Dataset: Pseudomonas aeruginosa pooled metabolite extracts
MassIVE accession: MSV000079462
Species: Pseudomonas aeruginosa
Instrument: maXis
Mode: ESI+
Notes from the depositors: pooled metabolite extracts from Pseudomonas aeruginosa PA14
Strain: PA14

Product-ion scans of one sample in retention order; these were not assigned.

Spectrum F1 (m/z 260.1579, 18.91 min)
strong (>30%): 175.0631
medium (5-30%): 146.0601 176.0676 188.0707 258.1492
weak (<5%): 147.0678

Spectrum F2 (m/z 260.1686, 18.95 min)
strong (>30%): 260.1649
medium (5-30%): 175.0629
weak (<5%): 147.0677 176.0673 188.0702 258.1487

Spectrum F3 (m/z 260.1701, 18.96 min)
strong (>30%): 175.0623
medium (5-30%): 176.0666 186.0539 188.0700 258.1486
weak (<5%): 147.0672

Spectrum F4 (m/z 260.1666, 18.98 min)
strong (>30%): 260.1647
medium (5-30%): 175.0628
weak (<5%): 147.0678 176.0668 188.0703 258.1487

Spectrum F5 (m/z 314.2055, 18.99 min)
strong (>30%): 146.0596 174.0551 175.0626 188.0708
medium (5-30%): 312.1960

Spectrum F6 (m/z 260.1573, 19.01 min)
strong (>30%): 175.0631
medium (5-30%): 176.0674 188.0710 258.1495
weak (<5%): 146.0601 147.0676

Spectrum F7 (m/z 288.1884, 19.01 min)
strong (>30%): 175.0628 286.1807
medium (5-30%): 176.0674 186.0552 188.0708
weak (<5%): 146.0600 174.0556 187.0585 189.0774 202.0863

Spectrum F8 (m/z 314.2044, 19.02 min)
strong (>30%): 146.0599 174.0550 175.0625 188.0706
medium (5-30%): 312.1961

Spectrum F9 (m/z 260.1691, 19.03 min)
strong (>30%): 175.0627
medium (5-30%): 146.0599 147.0669 176.0671 186.0543 188.0706 258.1488

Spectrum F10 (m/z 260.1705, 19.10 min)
strong (>30%): 175.0628
medium (5-30%): 176.0670 188.0704 258.1490
weak (<5%): 146.0600

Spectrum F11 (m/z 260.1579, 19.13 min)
strong (>30%): 175.0630
medium (5-30%): 147.0675 176.0675 188.0708 189.0780 258.1495

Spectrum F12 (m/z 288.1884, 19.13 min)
strong (>30%): 286.1804
medium (5-30%): 174.0549 175.0626 186.0547 188.0704
weak (<5%): 146.0598 176.0672 189.0766 202.0863

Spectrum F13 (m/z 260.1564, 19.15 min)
strong (>30%): 175.0630
medium (5-30%): 147.0679 176.0676 188.0710 258.1496

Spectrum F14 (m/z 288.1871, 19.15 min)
strong (>30%): 175.0625 286.1805
medium (5-30%): 174.0545 186.0549 188.0704
weak (<5%): 146.0600 176.0670 202.0859

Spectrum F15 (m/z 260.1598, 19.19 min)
strong (>30%): 175.0628
medium (5-30%): 176.0667 188.0703 258.1488
weak (<5%): 146.0605

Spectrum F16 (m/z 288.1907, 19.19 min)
strong (>30%): 175.0625 286.1805
medium (5-30%): 146.0598 176.0672 186.0549 188.0705
weak (<5%): 174.0548 187.0583 189.0764

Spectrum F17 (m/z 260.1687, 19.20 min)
strong (>30%): 175.0625
medium (5-30%): 176.0665 188.0703 258.1486

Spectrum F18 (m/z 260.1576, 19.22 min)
strong (>30%): 175.0627
medium (5-30%): 147.0674 176.0669 188.0704 258.1490
weak (<5%): 186.0549

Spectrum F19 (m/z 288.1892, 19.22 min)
strong (>30%): 175.0628 286.1804
medium (5-30%): 186.0546 188.0708
weak (<5%): 146.0600 174.0551 176.0679 189.0771 202.0865

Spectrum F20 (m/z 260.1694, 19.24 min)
strong (>30%): 175.0625
medium (5-30%): 147.0679 176.0668 188.0703 258.1485
weak (<5%): 146.0603 189.0771

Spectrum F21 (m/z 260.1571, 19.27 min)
strong (>30%): 175.0625
medium (5-30%): 147.0676 176.0669 188.0699 258.1489

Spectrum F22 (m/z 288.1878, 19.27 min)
strong (>30%): 175.0625 286.1801
medium (5-30%): 186.0547 188.0703
weak (<5%): 146.0599 174.0550 176.0663 189.0764 202.0860

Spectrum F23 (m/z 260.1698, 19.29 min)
strong (>30%): 175.0630
medium (5-30%): 147.0674 176.0675 188.0714 258.1496
weak (<5%): 186.0551

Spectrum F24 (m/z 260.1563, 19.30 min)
strong (>30%): 175.0626
medium (5-30%): 146.0596 147.0673 176.0672 188.0703 258.1489

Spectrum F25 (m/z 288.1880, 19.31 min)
strong (>30%): 175.0627 286.1805
medium (5-30%): 146.0594 186.0550 188.0708
weak (<5%): 174.0541 176.0686 189.0773 202.0856

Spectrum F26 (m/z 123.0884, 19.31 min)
strong (>30%): 123.0917
medium (5-30%): 107.0727 121.0883

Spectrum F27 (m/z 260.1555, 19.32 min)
strong (>30%): 175.0625
medium (5-30%): 176.0668 188.0703 258.1485
weak (<5%): 147.0674

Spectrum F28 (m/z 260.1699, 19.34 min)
strong (>30%): 175.0626
medium (5-30%): 146.0601 176.0669 188.0703 258.1488
weak (<5%): 147.0677

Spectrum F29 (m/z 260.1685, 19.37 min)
strong (>30%): 260.1647
medium (5-30%): 175.0627
weak (<5%): 147.0674 176.0668 188.0703 258.1489

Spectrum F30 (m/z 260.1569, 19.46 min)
strong (>30%): 175.0632
medium (5-30%): 147.0678 176.0677 188.0712 258.1490

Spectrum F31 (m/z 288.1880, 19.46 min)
strong (>30%): 175.0628 286.1809
medium (5-30%): 186.0550 188.0713
weak (<5%): 146.0600 174.0546 176.0679

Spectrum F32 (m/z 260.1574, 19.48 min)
strong (>30%): 175.0627
medium (5-30%): 147.0674 176.0676 188.0709 258.1486

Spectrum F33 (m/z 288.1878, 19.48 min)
strong (>30%): 175.0628 286.1807
medium (5-30%): 186.0549 188.0705
weak (<5%): 146.0601 174.0550 176.0676 187.0585 189.0767 202.0860

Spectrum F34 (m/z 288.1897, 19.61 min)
strong (>30%): 175.0627 286.1805
medium (5-30%): 176.0677 186.0551 188.0706
weak (<5%): 146.0600 174.0546 202.0852

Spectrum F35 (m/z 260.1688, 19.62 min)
strong (>30%): 260.1649
medium (5-30%): 175.0628
weak (<5%): 146.0600 147.0673 176.0667 188.0705 258.1487

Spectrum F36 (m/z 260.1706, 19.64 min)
strong (>30%): 175.0625
medium (5-30%): 147.0671 176.0670 188.0703 258.1489

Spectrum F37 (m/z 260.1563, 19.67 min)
strong (>30%): 175.0625
medium (5-30%): 147.0673 176.0668 188.0703 258.1486

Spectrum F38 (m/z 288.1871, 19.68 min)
strong (>30%): 175.0621 286.1801
medium (5-30%): 176.0668 186.0539 188.0704
weak (<5%): 146.0598 174.0546

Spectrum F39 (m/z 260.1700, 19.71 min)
strong (>30%): 175.0625
medium (5-30%): 176.0664 188.0702 258.1481

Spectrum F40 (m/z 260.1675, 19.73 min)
strong (>30%): 260.1647
medium (5-30%): 175.0626
weak (<5%): 146.0597 147.0678 176.0668 186.0541 188.0704 258.1490

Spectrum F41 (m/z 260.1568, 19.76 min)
strong (>30%): 175.0629
medium (5-30%): 147.0678 176.0674 188.0707 258.1501
weak (<5%): 146.0599 189.0779

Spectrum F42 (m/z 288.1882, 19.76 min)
strong (>30%): 175.0626 286.1802
medium (5-30%): 186.0551 188.0701
weak (<5%): 146.0601 174.0545 176.0672 202.0858

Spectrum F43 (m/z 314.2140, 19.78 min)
strong (>30%): 314.2122
medium (5-30%): 174.0553 175.0625
weak (<5%): 146.0605 188.0709 312.1958

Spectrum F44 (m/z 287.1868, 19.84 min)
strong (>30%): 175.0628 186.0551 287.1840
medium (5-30%): 146.0597 174.0544 176.0679 188.0706 189.0777 201.0784 202.0865

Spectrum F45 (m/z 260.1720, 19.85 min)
strong (>30%): 175.0628
medium (5-30%): 146.0594 176.0669 188.0703 258.1490

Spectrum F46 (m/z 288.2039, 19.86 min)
strong (>30%): 175.0629 286.1808
medium (5-30%): 146.0600 176.0678 186.0548 188.0706
weak (<5%): 174.0546 189.0771

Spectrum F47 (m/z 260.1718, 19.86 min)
strong (>30%): 175.0626
medium (5-30%): 176.0670 186.0550 188.0702 189.0778 258.1484

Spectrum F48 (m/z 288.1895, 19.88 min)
strong (>30%): 175.0624 286.1801
medium (5-30%): 186.0549 188.0704
weak (<5%): 146.0591 174.0548 176.0676 202.0857

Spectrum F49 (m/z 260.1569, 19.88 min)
strong (>30%): 175.0625
medium (5-30%): 146.0599 147.0671 176.0674 188.0708 258.1485

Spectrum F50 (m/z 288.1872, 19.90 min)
strong (>30%): 175.0628 286.1806
medium (5-30%): 186.0551 188.0708
weak (<5%): 146.0600 174.0549 176.0674 202.0861

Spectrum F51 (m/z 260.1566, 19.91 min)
strong (>30%): 175.0627
medium (5-30%): 147.0676 176.0672 188.0704 258.1489

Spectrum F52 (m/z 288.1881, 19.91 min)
strong (>30%): 175.0625 286.1800
medium (5-30%): 186.0547 188.0703
weak (<5%): 146.0593 174.0544 176.0671 189.0761 202.0859

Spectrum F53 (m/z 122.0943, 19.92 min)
strong (>30%): 122.0965
medium (5-30%): 106.0655 107.0730

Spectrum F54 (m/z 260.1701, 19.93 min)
strong (>30%): 175.0625
medium (5-30%): 176.0663 188.0702 258.1485

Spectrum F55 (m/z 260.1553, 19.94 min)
strong (>30%): 175.0630
medium (5-30%): 147.0679 176.0668 188.0703 258.1490

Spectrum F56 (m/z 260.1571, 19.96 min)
strong (>30%): 175.0629
medium (5-30%): 146.0599 147.0673 176.0664 188.0706 189.0774 258.1488

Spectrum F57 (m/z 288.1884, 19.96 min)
strong (>30%): 175.0628 286.1805
medium (5-30%): 186.0549 188.0707
weak (<5%): 146.0600 174.0549 176.0665 202.0863

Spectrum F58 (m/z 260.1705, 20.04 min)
strong (>30%): 175.0627
medium (5-30%): 147.0679 176.0675 188.0703 258.1487
weak (<5%): 189.0780

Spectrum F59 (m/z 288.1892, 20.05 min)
strong (>30%): 175.0628 286.1803
medium (5-30%): 186.0549 188.0701
weak (<5%): 146.0598 174.0544 176.0674

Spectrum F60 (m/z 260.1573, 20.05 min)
strong (>30%): 175.0627
medium (5-30%): 146.0595 176.0660 188.0703 258.1489
weak (<5%): 147.0680

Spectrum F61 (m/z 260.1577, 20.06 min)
strong (>30%): 175.0628
medium (5-30%): 146.0606 176.0673 188.0703 189.0767 258.1492
weak (<5%): 147.0675

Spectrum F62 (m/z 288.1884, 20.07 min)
strong (>30%): 175.0627 286.1807
medium (5-30%): 174.0549 186.0551 188.0704
weak (<5%): 146.0603 176.0677 202.0868

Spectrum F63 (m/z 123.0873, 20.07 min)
strong (>30%): 106.0653 107.0725

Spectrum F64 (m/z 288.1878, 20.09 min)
strong (>30%): 175.0624 286.1804
medium (5-30%): 176.0678 186.0550 188.0705
weak (<5%): 146.0598 174.0543 189.0765

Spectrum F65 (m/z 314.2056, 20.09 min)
strong (>30%): 146.0601 174.0546 175.0623 188.0706

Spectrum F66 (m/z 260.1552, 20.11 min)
strong (>30%): 175.0626
medium (5-30%): 147.0680 176.0674 188.0703 258.1491

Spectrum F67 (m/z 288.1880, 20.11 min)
strong (>30%): 175.0628 286.1807
medium (5-30%): 186.0550 188.0711
weak (<5%): 146.0600 174.0547 176.0671 202.0859

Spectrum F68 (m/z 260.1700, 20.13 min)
strong (>30%): 175.0629
medium (5-30%): 147.0674 176.0674 188.0701 258.1485
weak (<5%): 189.0783

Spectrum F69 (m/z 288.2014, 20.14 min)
strong (>30%): 175.0627 286.1803
medium (5-30%): 146.0597 176.0672 186.0547 188.0706
weak (<5%): 174.0541

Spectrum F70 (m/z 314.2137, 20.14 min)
strong (>30%): 314.2115
medium (5-30%): 146.0592 174.0546 175.0626
weak (<5%): 188.0702

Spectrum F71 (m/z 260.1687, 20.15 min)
strong (>30%): 260.1652
medium (5-30%): 175.0630
weak (<5%): 146.0605 147.0677 176.0672 188.0705 258.1495

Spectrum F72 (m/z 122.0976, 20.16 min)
strong (>30%): 122.0965
medium (5-30%): 107.0729
weak (<5%): 106.0652

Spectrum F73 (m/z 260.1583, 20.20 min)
strong (>30%): 175.0628
medium (5-30%): 147.0677 176.0673 188.0712 258.1491

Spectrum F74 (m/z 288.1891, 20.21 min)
strong (>30%): 175.0625 286.1800
medium (5-30%): 146.0601 176.0671 186.0548 188.0704
weak (<5%): 174.0544

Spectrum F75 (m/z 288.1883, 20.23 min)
strong (>30%): 175.0625 286.1804
medium (5-30%): 146.0599 176.0676 186.0549 188.0704
weak (<5%): 202.0857

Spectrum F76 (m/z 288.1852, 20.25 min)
strong (>30%): 175.0625 286.1803
medium (5-30%): 176.0673 186.0551 188.0704
weak (<5%): 146.0602 174.0545 189.0773 202.0857

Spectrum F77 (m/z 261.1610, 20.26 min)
strong (>30%): 175.0626
medium (5-30%): 147.0675 176.0672 188.0700

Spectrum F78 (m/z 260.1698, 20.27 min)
strong (>30%): 175.0628
medium (5-30%): 146.0598 147.0678 176.0667 188.0702 258.1493

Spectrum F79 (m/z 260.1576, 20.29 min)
strong (>30%): 175.0630
medium (5-30%): 146.0599 147.0679 176.0674 188.0709 258.1494

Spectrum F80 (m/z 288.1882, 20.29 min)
strong (>30%): 175.0627 286.1806
medium (5-30%): 146.0602 174.0555 176.0678 186.0547 188.0708
weak (<5%): 189.0772 202.0857

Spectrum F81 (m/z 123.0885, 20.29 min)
strong (>30%): 123.0916
medium (5-30%): 106.0652 107.0728 121.0885
weak (<5%): 82.0645

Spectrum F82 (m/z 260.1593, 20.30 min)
strong (>30%): 175.0626
medium (5-30%): 147.0672 176.0670 188.0700 258.1483

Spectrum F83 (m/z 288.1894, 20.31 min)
strong (>30%): 175.0624 286.1801
medium (5-30%): 176.0667 186.0545 188.0700
weak (<5%): 174.0546

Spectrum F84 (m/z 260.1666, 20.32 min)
strong (>30%): 260.1646
medium (5-30%): 175.0626
weak (<5%): 146.0599 147.0668 176.0660 188.0701 258.1485

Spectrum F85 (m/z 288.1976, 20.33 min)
strong (>30%): 288.1965
medium (5-30%): 175.0627 286.1805
weak (<5%): 146.0597 174.0547 176.0677 186.0550 188.0706

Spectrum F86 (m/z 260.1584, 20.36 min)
strong (>30%): 175.0626
medium (5-30%): 147.0671 176.0666 188.0702 258.1488

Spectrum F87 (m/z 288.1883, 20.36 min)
strong (>30%): 175.0624 286.1801
medium (5-30%): 174.0547 176.0673 186.0551 188.0700
weak (<5%): 146.0599 189.0765

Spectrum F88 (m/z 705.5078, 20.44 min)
strong (>30%): 705.5128
medium (5-30%): 226.9516

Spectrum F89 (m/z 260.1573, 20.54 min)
strong (>30%): 175.0629
medium (5-30%): 176.0675 188.0711 258.1495
weak (<5%): 146.0597

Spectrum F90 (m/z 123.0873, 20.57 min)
strong (>30%): 106.0650 107.0727 121.0885

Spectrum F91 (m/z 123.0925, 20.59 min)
strong (>30%): 123.0917
medium (5-30%): 107.0727 121.0888
weak (<5%): 106.0651

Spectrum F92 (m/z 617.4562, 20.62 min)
strong (>30%): 617.4609

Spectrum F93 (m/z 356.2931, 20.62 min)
strong (>30%): 356.2957
medium (5-30%): 354.2794

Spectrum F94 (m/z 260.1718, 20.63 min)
strong (>30%): 175.0626
medium (5-30%): 176.0667 188.0702 258.1487

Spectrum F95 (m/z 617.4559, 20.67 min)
strong (>30%): 617.4597

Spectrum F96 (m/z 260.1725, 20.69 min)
strong (>30%): 175.0627
medium (5-30%): 176.0668 188.0703 258.1495

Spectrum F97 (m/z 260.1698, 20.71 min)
strong (>30%): 175.0627
medium (5-30%): 147.0675 176.0677 188.0703 258.1495
weak (<5%): 146.0600

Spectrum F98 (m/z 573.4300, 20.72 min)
strong (>30%): 573.4340

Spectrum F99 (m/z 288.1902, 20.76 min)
strong (>30%): 175.0624 286.1799
medium (5-30%): 174.0555 176.0671 186.0546 188.0710

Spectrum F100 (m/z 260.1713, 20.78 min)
strong (>30%): 175.0627
medium (5-30%): 176.0677 188.0700 258.1488
weak (<5%): 147.0667

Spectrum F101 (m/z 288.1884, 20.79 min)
strong (>30%): 175.0625 286.1801
medium (5-30%): 174.0550 176.0670 186.0549 188.0706

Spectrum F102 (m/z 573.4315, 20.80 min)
strong (>30%): 573.4346

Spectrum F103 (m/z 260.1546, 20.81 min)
strong (>30%): 175.0631
medium (5-30%): 176.0672 188.0708 258.1496

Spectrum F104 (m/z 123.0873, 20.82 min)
strong (>30%): 106.0650 107.0730 121.0886
medium (5-30%): 82.0650

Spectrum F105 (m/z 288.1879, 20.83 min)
strong (>30%): 175.0630 286.1806
medium (5-30%): 146.0599 174.0551 176.0681 186.0552 188.0703

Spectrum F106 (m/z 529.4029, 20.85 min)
strong (>30%): 529.4090

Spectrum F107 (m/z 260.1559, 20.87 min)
strong (>30%): 175.0628
medium (5-30%): 176.0668 188.0704 258.1480

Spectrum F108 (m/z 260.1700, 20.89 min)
strong (>30%): 175.0627
medium (5-30%): 147.0673 176.0667 188.0707 258.1491

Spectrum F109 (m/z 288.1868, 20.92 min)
strong (>30%): 175.0627 286.1801
medium (5-30%): 146.0601 174.0547 176.0673 186.0546 188.0707

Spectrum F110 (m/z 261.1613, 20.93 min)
strong (>30%): 175.0629
medium (5-30%): 146.0604 147.0678 176.0674 188.0703 189.0783

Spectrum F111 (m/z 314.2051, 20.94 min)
strong (>30%): 146.0595 174.0547 175.0628 188.0710

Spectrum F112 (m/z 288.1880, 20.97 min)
strong (>30%): 175.0622 286.1798
medium (5-30%): 146.0605 176.0672 186.0548 188.0708

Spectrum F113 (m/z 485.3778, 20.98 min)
strong (>30%): 485.3817

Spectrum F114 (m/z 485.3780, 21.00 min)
strong (>30%): 485.3825

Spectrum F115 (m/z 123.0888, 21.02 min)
strong (>30%): 123.0918
medium (5-30%): 106.0650 107.0729
weak (<5%): 82.0654 121.0887

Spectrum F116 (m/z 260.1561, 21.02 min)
strong (>30%): 175.0627
medium (5-30%): 147.0671 176.0668 188.0703 258.1487
weak (<5%): 189.0777

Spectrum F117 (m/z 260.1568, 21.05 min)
strong (>30%): 175.0630
medium (5-30%): 147.0678 176.0677 188.0707 258.1490
weak (<5%): 146.0605

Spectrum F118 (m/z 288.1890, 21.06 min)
strong (>30%): 175.0627 286.1806
medium (5-30%): 174.0547 176.0676 186.0548 188.0706
weak (<5%): 146.0599
